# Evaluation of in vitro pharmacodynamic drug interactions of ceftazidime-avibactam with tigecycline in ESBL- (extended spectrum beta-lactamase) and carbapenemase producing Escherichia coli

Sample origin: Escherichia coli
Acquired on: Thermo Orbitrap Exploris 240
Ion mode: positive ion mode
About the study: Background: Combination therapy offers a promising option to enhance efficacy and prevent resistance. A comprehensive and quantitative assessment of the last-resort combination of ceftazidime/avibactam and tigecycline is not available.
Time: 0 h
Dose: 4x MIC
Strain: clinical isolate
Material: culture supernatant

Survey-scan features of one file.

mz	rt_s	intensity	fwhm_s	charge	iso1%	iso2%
251.1567	120	1.1e6	16	-	-	-
298.1758	120	7.0e5	10	-	-	-
346.1428	120	6.4e5	18	-	-	-
321.1110	120	5.8e5	4	-	-	-
660.4726	121	1.9e6	13	-	-	-
339.1660	121	7.2e5	11	-	-	-
113.1071	121	6.2e5	11	-	-	-
671.4693	122	4.5e6	13	-	-	-
377.2261	122	1.9e6	10	-	-	-
390.1767	122	6.3e5	7	-	-	-
226.1184	122	5.8e5	7	-	-	-
324.2025	122	5.1e5	7	-	-	-
719.4689	123	1.5e6	9	1	43	-
344.2392	123	1.3e6	6	-	-	-
371.2073	123	8.5e5	9	-	-	-
87.0996	123	6.0e5	7	-	-	-
165.1020	124	1.7e6	9	1	13	-
273.1266	124	1.2e6	11	-	-	-
314.1708	124	9.0e5	16	1	25	-
606.3863	124	8.1e5	11	1	25	-
97.0758	124	6.2e5	8	-	-	-
659.4693	125	4.9e6	12	-	-	-
588.4320	125	4.1e6	11	1	34	12
366.2358	125	3.5e6	12	1	19	-
672.4726	125	2.3e6	10	1	21	-
345.2512	125	2.2e6	8	-	-	-
679.4375	125	8.8e5	13	1	33	-
76.3894	125	8.7e5	6	-	-	-
725.4561	125	7.1e5	9	1	45	-
585.4326	125	6.5e5	10	-	-	-
574.4169	126	4.2e6	10	1	33	5
709.4821	126	3.9e6	6	1	42	9
382.2098	126	3.8e6	8	1	15	6
293.1129	126	3.0e6	6	1	25	-
707.4666	126	1.7e6	9	1	47	-
251.1420	126	1.1e6	25	-	-	-
247.1109	126	8.4e5	9	-	-	-
675.4637	126	8.2e5	12	-	-	-
130.0860	126	8.0e5	13	-	-	-
326.2433	126	7.9e5	11	-	-	-
277.1214	126	7.8e5	6	-	-	-
86.0641	126	5.7e5	11	-	-	-
86.0948	127	1.8e6	15	-	-	-
622.4162	127	1.3e6	14	1	41	-
185.1646	128	2.8e6	12	1	15	-
344.2648	128	1.9e6	9	-	-	-
212.1028	128	9.1e5	7	-	-	-
717.4534	128	7.4e5	16	-	-	-
231.1620	128	7.1e5	7	-	-	-
344.1966	128	5.2e5	5	-	-	-
352.1321	128	5.1e5	8	-	-	-
251.1532	129	2.5e6	10	-	-	-
342.2228	129	1.5e6	8	-	-	-
170.0810	129	1.0e6	9	-	-	-
231.1768	129	7.1e5	13	-	-	-
269.1857	129	5.6e5	10	-	-	-
100.0755	130	3.5e6	29	-	-	-
90.0548	130	1.8e6	118	-	-	-
392.1812	131	2.8e6	12	1	19	-
132.0653	131	1.9e6	171	-	-	-
343.2356	131	1.8e6	11	-	-	-
369.2130	131	9.4e5	15	1	28	-
705.4510	131	9.2e5	8	1	45	-
593.3841	131	6.3e5	12	-	-	-
364.2201	132	1.6e6	12	1	17	-
380.1943	132	1.2e6	11	1	24	-
183.1490	132	1.2e6	10	-	-	-
102.1024	132	1.1e6	7	-	-	-
419.1807	132	7.8e5	10	-	-	-
673.4478	132	6.5e5	11	1	27	-
281.1765	132	5.6e5	5	-	-	-
306.1443	133	1.4e6	11	-	-	-
309.1805	133	5.1e5	14	-	-	-
657.4535	133	3.8e6	11	1	43	-
120.0806	133	3.4e6	12	1	10	-
211.1439	133	2.4e6	47	1	14	-
323.1386	133	8.6e5	8	-	-	-
231.1619	133	8.4e5	10	-	-	-
279.1780	133	8.2e5	7	-	-	-
647.3749	133	6.6e5	7	1	38	-
677.4216	133	5.8e5	6	-	-	-
712.4110	133	5.2e5	8	-	-	-
669.4533	134	4.4e6	12	1	35	-
408.2489	134	1.9e6	9	1	23	-
592.3809	134	1.7e6	11	-	-	-
342.2273	134	1.3e6	9	-	-	-
570.3851	134	1.2e6	7	1	40	-
649.3430	134	8.7e5	9	1	33	-
780.5211	134	7.7e5	12	-	-	-
456.2336	134	5.9e5	11	-	-	-
155.0813	135	1.0e6	10	-	-	-
271.1650	135	9.0e5	9	-	-	-
123.0915	135	8.7e5	12	-	-	-
280.1673	135	6.3e5	8	-	-	-
290.1577	135	5.8e5	11	-	-	-
557.3332	135	5.2e5	5	-	-	-
146.0922	135	5.0e5	6	-	-	-
219.0795	136	1.3e6	9	-	-	-
215.1024	136	7.2e5	18	-	-	-
497.2421	136	5.7e5	6	-	-	-
229.1466	136	5.3e5	11	-	-	-
135.0915	137	1.1e6	7	-	-	-
289.1391	137	7.3e5	6	-	-	-
482.2967	138	1.7e6	10	1	25	-
410.1705	138	1.3e6	7	1	35	-
768.5212	138	9.7e5	9	1	69	-
362.2105	138	5.3e5	8	-	-	-
245.1771	139	9.1e5	8	-	-	-
259.1286	139	5.5e5	12	-	-	-
371.1809	140	4.8e6	22	1	19	-
300.1550	140	1.8e6	13	-	-	-
377.1452	140	1.2e6	7	-	-	-
231.1625	140	1.0e6	16	-	-	-
231.1775	140	6.4e5	15	-	-	-
229.1486	140	6.2e5	6	-	-	-
514.3228	141	1.6e6	26	1	28	-
139.0500	142	2.7e6	7	-	-	-
251.1575	142	9.4e5	41	-	-	-
378.2383	142	9.2e5	12	1	22	-
465.2469	142	5.5e5	8	-	-	-
505.3014	143	6.1e6	11	1	28	6
251.1414	143	1.1e6	18	-	-	-
449.2729	143	1.0e6	12	1	25	-
601.3432	143	8.4e5	21	-	-	-
337.2229	143	8.2e5	12	-	-	-
553.2283	143	6.8e5	8	-	-	-
356.2652	143	5.4e5	9	-	-	-
621.3230	143	5.3e5	18	-	-	-
245.1770	144	3.6e6	8	-	-	-
277.1178	144	3.0e6	10	1	16	-
99.0915	144	2.7e6	6	-	-	-
754.5058	144	1.9e6	10	1	45	-
408.2599	144	8.3e5	17	-	-	-
677.4341	144	7.5e5	12	-	-	-
374.1705	144	5.7e5	11	1	36	-
229.1472	144	5.3e5	18	-	-	-
599.3277	144	5.2e5	11	-	-	-
303.1911	145	6.9e5	9	-	-	-
521.2962	145	5.9e5	10	-	-	-
74.0963	145	5.0e5	14	-	-	-
643.4378	145	2.7e6	35	-	-	-
288.0975	145	1.4e6	6	-	-	-
306.1081	145	1.3e6	6	1	21	-
245.1321	145	1.2e6	13	-	-	-
604.3332	145	9.1e5	10	1	26	-
245.2046	145	8.3e5	7	-	-	-
245.1704	145	8.1e5	18	-	-	-
618.3485	145	5.4e5	9	1	53	-
525.3752	145	5.2e5	8	-	-	-
245.1643	145	4.9e5	16	-	-	-
572.4009	146	3.4e6	10	1	34	-
560.4010	146	2.0e6	23	1	27	-
120.0806	146	1.7e6	10	-	-	-
550.2863	146	1.6e6	6	1	29	-
658.3994	146	9.0e5	15	-	-	-
659.4326	146	8.1e5	16	1	34	-
576.3957	146	7.0e5	14	1	32	-
144.0654	146	6.2e5	11	-	-	-
615.3588	147	3.7e6	9	1	31	7
376.2227	147	3.0e6	10	1	23	-
374.2282	147	9.0e5	55	-	-	-
228.4166	147	8.8e5	20	-	-	-
562.3800	147	6.1e5	15	-	-	-
698.3955	147	5.8e5	8	-	-	-
246.1829	148	3.9e6	17	-	-	-
199.1803	148	3.0e6	16	1	13	-
358.2082	148	1.8e6	6	1	20	-
360.2125	148	1.6e6	108	-	-	-
360.1931	148	1.3e6	23	-	-	-
489.3640	148	1.3e6	8	1	32	-
305.1491	148	1.3e6	8	-	-	-
61.2968	148	1.2e6	19	-	-	-
323.1386	148	9.8e5	8	-	-	-
209.1282	148	9.6e5	19	-	-	-
537.3752	148	9.2e5	7	-	-	-
426.3069	148	7.1e5	6	-	-	-
153.1020	148	6.7e5	14	-	-	-
397.2442	148	5.2e5	10	-	-	-
267.1677	148	5.1e5	8	-	-	-
657.3959	149	1.7e6	18	-	-	-
544.3335	149	1.2e6	14	-	-	-
229.1615	149	5.1e5	16	-	-	-
461.2730	150	1.4e6	18	-	-	-
245.1987	150	9.3e5	19	-	-	-
245.1677	150	5.0e5	10	-	-	-
245.1790	151	3.3e6	13	-	-	-
118.1225	151	1.8e6	7	-	-	-
505.2287	151	6.4e5	19	-	-	-
392.1924	152	1.4e6	7	-	-	-
89.0418	152	8.7e5	6	-	-	-
477.2467	152	8.4e5	15	-	-	-
590.3541	152	5.9e5	15	1	47	-
558.3856	153	1.5e6	15	1	33	-
574.4168	153	1.3e6	13	1	31	-
258.1443	153	8.8e5	18	-	-	-
445.3016	153	7.2e5	10	-	-	-
462.2763	153	5.3e5	10	-	-	-
268.1289	154	2.7e6	11	1	16	-
227.1388	154	2.3e6	16	1	15	28
877.5738	154	7.5e5	11	1	54	-
435.2573	154	7.0e5	9	-	-	-
851.5580	154	6.5e5	9	-	-	-
120.0806	155	1.7e6	6	-	-	-
580.3815	155	8.8e5	9	1	30	-
468.2445	156	8.6e5	17	1	29	-
566.3653	156	8.2e5	36	-	-	-
498.3279	156	7.1e5	12	-	-	-
83.0602	156	5.3e5	8	-	-	-
137.0456	157	5.1e6	7	1	5	-
740.4903	157	2.5e6	12	1	35	10
715.4222	157	1.4e6	12	1	38	-
306.1080	157	1.2e6	6	-	-	-
94.0650	157	8.1e5	7	-	-	-
251.1414	158	1.5e6	25	-	-	-
253.1572	158	1.5e6	34	-	-	-
385.2805	158	1.1e6	10	1	22	-
288.0974	158	6.1e5	6	-	-	-
186.1023	158	5.5e5	9	-	-	-
766.5057	158	2.7e6	15	1	39	15
273.1319	158	5.6e5	19	-	-	-
183.1126	159	1.7e6	17	-	-	-
366.1786	159	1.2e6	16	-	-	-
570.3488	159	7.5e5	10	-	-	-
328.2060	159	6.4e5	19	-	-	-
677.4197	159	6.0e5	14	1	53	-
251.2035	159	5.1e5	39	-	-	-
578.3653	160	3.2e6	15	1	36	-
287.1598	160	2.1e6	28	-	-	-
87.0996	160	8.6e5	6	-	-	-
627.3700	160	5.8e5	16	-	-	-
259.1108	160	5.6e5	12	-	-	-
293.1128	161	2.7e6	18	-	-	-
329.2200	161	2.0e6	16	-	-	-
644.4413	161	1.1e6	34	1	21	-
254.1172	161	8.8e5	22	-	-	-
405.1654	161	5.7e5	25	-	-	-
109.0759	161	5.1e5	11	-	-	-
70.0638	162	2.3e6	19	-	-	-
457.2288	162	2.2e6	13	1	26	-
169.1334	162	1.0e6	14	-	-	-
231.1641	162	9.6e5	8	-	-	-
229.1483	162	8.7e5	7	-	-	-
115.0864	162	7.2e5	8	-	-	-
233.1740	162	6.1e5	19	-	-	-
121.0758	162	5.2e5	7	-	-	-
251.0944	162	5.2e5	17	-	-	-
229.1181	163	4.8e6	12	1	14	-
328.2097	163	1.8e6	14	-	-	-
557.3730	163	5.9e5	31	-	-	-
328.2326	164	1.7e6	10	-	-	-
300.1550	164	1.4e6	20	1	20	-
245.1494	164	1.2e6	14	-	-	-
326.1707	164	1.2e6	18	-	-	-
370.1686	164	7.3e5	19	-	-	-
281.1766	164	6.5e5	5	-	-	-
576.3133	164	5.1e5	23	-	-	-
166.0722	165	1.1e6	7	-	-	-
657.4425	165	1.1e6	11	-	-	-
653.3858	165	8.0e5	14	-	-	-
279.1580	165	6.6e5	9	-	-	-
521.2235	166	9.3e5	7	-	-	-
687.4095	166	5.7e5	14	1	38	-
70.0650	167	3.8e6	120	-	-	-
578.3179	167	7.9e5	9	-	-	-
229.1471	168	8.5e5	21	-	-	-
594.3852	168	5.7e5	12	1	34	-
360.1952	169	4.7e6	12	1	19	-
369.1653	169	3.5e6	20	-	-	-
231.1623	169	1.2e6	19	-	-	-
539.3181	169	1.1e6	19	-	-	-
749.4065	169	1.1e6	9	-	-	-
280.1675	169	6.9e5	8	-	-	-
61.0395	169	5.8e5	6	-	-	-
252.1473	170	3.2e6	40	1	18	-
325.1754	170	1.1e6	17	-	-	-
604.3331	170	5.2e5	7	-	-	-
120.0806	171	1.9e6	13	-	-	-
328.2121	171	1.1e6	14	-	-	-
124.0391	171	9.0e5	19	-	-	-
183.1490	171	7.8e5	18	-	-	-
251.0967	171	5.3e5	12	-	-	-
156.1130	171	1.2e6	6	-	-	-
288.0975	171	9.0e5	6	-	-	-
251.1611	171	7.5e5	22	-	-	-
228.4179	171	6.2e5	8	-	-	-
798.4594	171	6.1e5	9	1	53	-
251.1356	171	5.3e5	6	-	-	-
166.0861	172	4.6e6	30	-	-	-
251.1585	172	1.9e6	29	-	-	-
306.1081	172	1.7e6	6	1	22	-
164.0705	172	7.1e5	12	-	-	-
558.3277	173	2.0e6	19	1	35	-
721.3866	173	1.8e6	14	1	41	-
378.2133	173	1.1e6	20	-	-	-
272.1392	173	6.3e5	9	-	-	-
818.5008	173	5.6e5	11	-	-	-
247.1188	174	1.7e6	18	-	-	-
699.3910	174	8.4e5	22	1	37	-
151.0864	174	6.7e5	10	-	-	-
427.3023	174	6.4e5	19	-	-	-
414.2344	174	5.7e5	23	-	-	-
388.2075	174	5.3e5	52	-	-	-
62.7879	174	5.2e5	26	-	-	-
229.1469	175	8.9e5	17	-	-	-
741.4284	175	8.7e5	10	1	44	-
554.2814	175	6.0e5	15	-	-	-
251.1571	176	1.7e6	38	-	-	-
701.4072	176	1.3e6	22	1	36	-
721.4486	176	9.1e5	11	-	-	-
251.1417	177	1.8e6	23	-	-	-
408.2490	178	5.6e6	13	1	26	4
150.0581	178	2.2e6	80	-	-	-
240.1018	179	5.7e6	12	1	15	-
350.2072	179	4.8e6	12	1	20	-
644.3756	179	2.0e6	8	1	37	-
265.1635	179	8.3e5	10	-	-	-
265.1449	179	8.3e5	7	-	-	-
219.1126	179	7.1e5	13	-	-	-
787.4591	179	5.3e5	9	1	51	-
358.1429	180	5.4e5	23	-	-	-
319.2053	180	5.2e5	29	-	-	-
120.0807	181	3.8e6	16	1	12	-
85.0759	181	1.1e6	8	-	-	-
735.3912	181	1.0e6	12	1	43	-
521.1729	181	8.3e5	11	1	34	-
235.1439	181	8.1e5	12	1	20	-
513.2678	181	8.1e5	12	-	-	-
219.1491	181	7.6e5	11	-	-	-
607.3804	181	7.5e5	23	-	-	-
635.4118	181	7.0e5	8	1	40	-
416.2153	181	6.6e5	10	-	-	-
206.1174	181	6.4e5	10	-	-	-
266.1514	181	5.8e5	7	-	-	-
493.2267	181	5.2e5	23	-	-	-
622.3801	182	1.9e6	11	1	31	-
362.2108	182	8.7e5	10	-	-	-
580.3700	182	7.5e5	12	1	33	-
624.3965	182	7.2e5	6	1	29	-
658.3790	182	6.1e5	7	1	28	-
445.3017	183	2.2e6	14	1	32	-
265.1617	183	9.9e5	6	-	-	-
245.1283	183	9.7e5	9	-	-	-
209.1283	183	9.2e5	15	-	-	-
189.1021	183	8.7e5	7	-	-	-
231.1585	183	6.7e5	27	-	-	-
719.4327	183	5.3e5	14	-	-	-
285.1343	184	3.5e6	17	1	20	-
525.2702	184	2.7e6	15	1	29	-
385.2807	184	9.6e5	11	1	21	-
261.0902	184	3.0e6	18	-	-	-
120.0653	185	1.6e6	106	-	-	-
396.1949	185	1.4e6	12	1	24	-
556.3334	186	1.2e6	15	-	-	-
229.1471	186	1.0e6	14	-	-	-
453.2165	186	6.6e5	8	-	-	-
420.1797	186	5.0e5	16	-	-	-
318.1445	186	5.0e5	12	-	-	-
287.1711	188	3.4e6	10	1	12	-
174.1235	188	5.7e5	13	-	-	-
132.1017	189	4.9e6	13	-	-	-
415.2548	189	1.5e6	30	1	22	-
429.2817	191	9.4e5	15	1	28	-
342.2133	191	8.7e5	12	1	25	-
305.1164	192	5.1e5	30	-	-	-
487.3121	194	1.1e6	20	1	22	-
229.1486	195	9.9e5	14	-	-	-
273.1442	195	5.5e5	59	-	-	-
619.3440	196	9.8e5	13	1	39	-
629.4223	196	9.2e5	16	1	33	-
357.1654	196	7.3e5	14	-	-	-
227.1752	196	1.1e6	14	1	18	-
313.1543	196	9.3e5	10	1	24	-
557.3734	196	8.6e5	16	-	-	-
654.3482	196	5.9e5	18	1	40	-
229.1606	197	1.2e6	54	-	-	-
229.1620	197	1.1e6	47	-	-	-
305.1490	198	2.0e6	15	1	18	-
346.2333	198	1.6e6	22	-	-	-
185.1283	198	1.2e6	19	1	18	-
293.6470	198	6.5e5	23	-	-	-
556.3697	199	2.1e6	18	-	-	-
249.0901	199	1.3e6	13	-	-	-
655.4380	199	5.7e5	13	1	46	-
413.2864	199	4.9e5	9	-	-	-
70.0650	200	3.7e6	45	-	-	-
120.0806	200	1.5e6	10	-	-	-
578.3546	200	1.5e6	32	-	-	-
586.2863	200	1.1e6	35	-	-	-
641.4224	200	9.0e5	31	-	-	-
644.4413	200	8.3e5	17	-	-	-
132.1017	201	5.3e6	9	-	-	-
87.0996	201	6.8e5	15	-	-	-
590.3544	201	4.9e5	15	-	-	-
186.0871	202	2.9e6	9	1	9	-
479.2526	202	5.9e5	11	-	-	-
417.2163	203	9.1e5	20	1	24	-
266.0438	203	6.3e5	8	-	-	-
643.4379	204	2.8e6	17	-	-	-
724.3532	204	6.9e5	10	1	46	-
213.1596	205	3.2e6	35	-	-	-
